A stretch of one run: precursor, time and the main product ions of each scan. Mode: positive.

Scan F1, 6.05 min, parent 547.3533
1. 122.9394 4
2. 133.0682 4
3. 255.1172 5
4. 269.2407 4
5. 285.3244 6
6. 295.2964 4
7. 357.2467 4
8. 404.3353 4
9. 415.3493 5
10. 417.3228 9
11. 419.4685 5
12. 431.3894 4
13. 433.3332 4
14. 443.2693 5
15. 453.4286 9
16. 459.3404 7
17. 462.2593 6
18. 470.4978 4
19. 471.3792 8
20. 473.2117 6
21. 475.3963 4
22. 485.6626 4
23. 487.3480 29
24. 488.3595 7
25. 489.3004 17
26. 499.4812 4
27. 501.4464 7
28. 503.3426 6
29. 511.3586 16
30. 512.1357 10
31. 515.4896 4
32. 516.6819 4
33. 528.6705 21
34. 529.4901 79
35. 530.4344 100
36. 538.6206 16

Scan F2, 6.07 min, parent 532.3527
1. 273.9046 1
2. 327.2693 2
3. 339.2647 1
4. 341.1803 2
5. 347.4294 2
6. 361.1639 1
7. 371.2440 1
8. 402.4062 3
9. 403.3331 2
10. 405.2941 1
11. 411.2081 2
12. 412.2552 1
13. 417.3245 2
14. 419.2745 1
15. 431.2312 10
16. 439.1158 2
17. 447.1839 1
18. 451.3949 1
19. 455.3084 2
20. 469.3224 2
21. 471.3366 3
22. 472.2449 2
23. 473.2265 30
24. 474.3531 2
25. 476.4263 1
26. 486.5215 3
27. 487.3253 47
28. 488.3418 2
29. 489.4164 1
30. 490.2289 1
31. 496.4824 3
32. 497.3720 7
33. 513.6776 3
34. 514.3759 20
35. 515.3635 100
36. 523.5370 2

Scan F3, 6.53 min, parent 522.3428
1. 104.1066 5
2. 105.1097 1
3. 124.9997 1
4. 184.0730 100
5. 185.0765 39
6. 186.0773 27
7. 503.4996 1
8. 504.3332 3
9. 522.3491 2

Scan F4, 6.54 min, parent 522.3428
1. 124.8708 2
2. 184.0126 100
3. 185.0095 39
4. 186.0001 22
5. 502.3292 4
6. 503.4076 41
7. 504.3307 99

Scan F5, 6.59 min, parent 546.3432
1. 104.1065 42
2. 105.1098 12
3. 106.1103 1
4. 124.9998 1
5. 133.0853 1
6. 184.0728 100
7. 185.0764 31
8. 186.0771 17
9. 258.1092 1
10. 291.2304 1
11. 527.3311 7
12. 528.3329 9
13. 546.3437 30

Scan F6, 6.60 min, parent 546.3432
1. 184.0657 29
2. 185.0484 9
3. 186.0774 2
4. 526.5077 2
5. 527.4155 100
6. 528.3862 45
7. 529.4122 11

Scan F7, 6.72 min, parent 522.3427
1. 184.0199 35
2. 185.0086 14
3. 185.9949 7
4. 502.3658 4
5. 503.3555 84
6. 504.3416 100

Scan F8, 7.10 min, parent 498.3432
1. 104.1064 5
2. 105.1098 1
3. 184.0728 100
4. 185.0764 42
5. 186.0771 30
6. 480.3333 3
7. 498.3440 3

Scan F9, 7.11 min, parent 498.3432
1. 104.0995 1
2. 124.9709 2
3. 184.0009 92
4. 184.9943 38
5. 185.9750 26
6. 478.3630 5
7. 479.3349 36
8. 480.3193 100

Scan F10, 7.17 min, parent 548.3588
1. 184.0214 29
2. 185.0170 10
3. 186.1217 3
4. 528.4226 4
5. 529.4066 55
6. 530.3853 100
7. 531.3651 2

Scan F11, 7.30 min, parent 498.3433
1. 104.0767 5
2. 105.0332 2
3. 184.0251 23
4. 185.0047 7
5. 185.9905 1
6. 479.3541 100
7. 480.2865 17

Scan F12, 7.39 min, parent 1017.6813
1. 104.1067 17
2. 124.9996 3
3. 184.0729 100
4. 185.0765 3
5. 198.0887 1
6. 258.1099 1
7. 478.3289 5
8. 496.3393 29
9. 497.3421 5
10. 504.3442 1
11. 522.3549 7
12. 523.3574 1

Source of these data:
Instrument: LTQ Velos ETD
Run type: pooled QC
Method: LC-MS/MS lipidomics positive mode
Title: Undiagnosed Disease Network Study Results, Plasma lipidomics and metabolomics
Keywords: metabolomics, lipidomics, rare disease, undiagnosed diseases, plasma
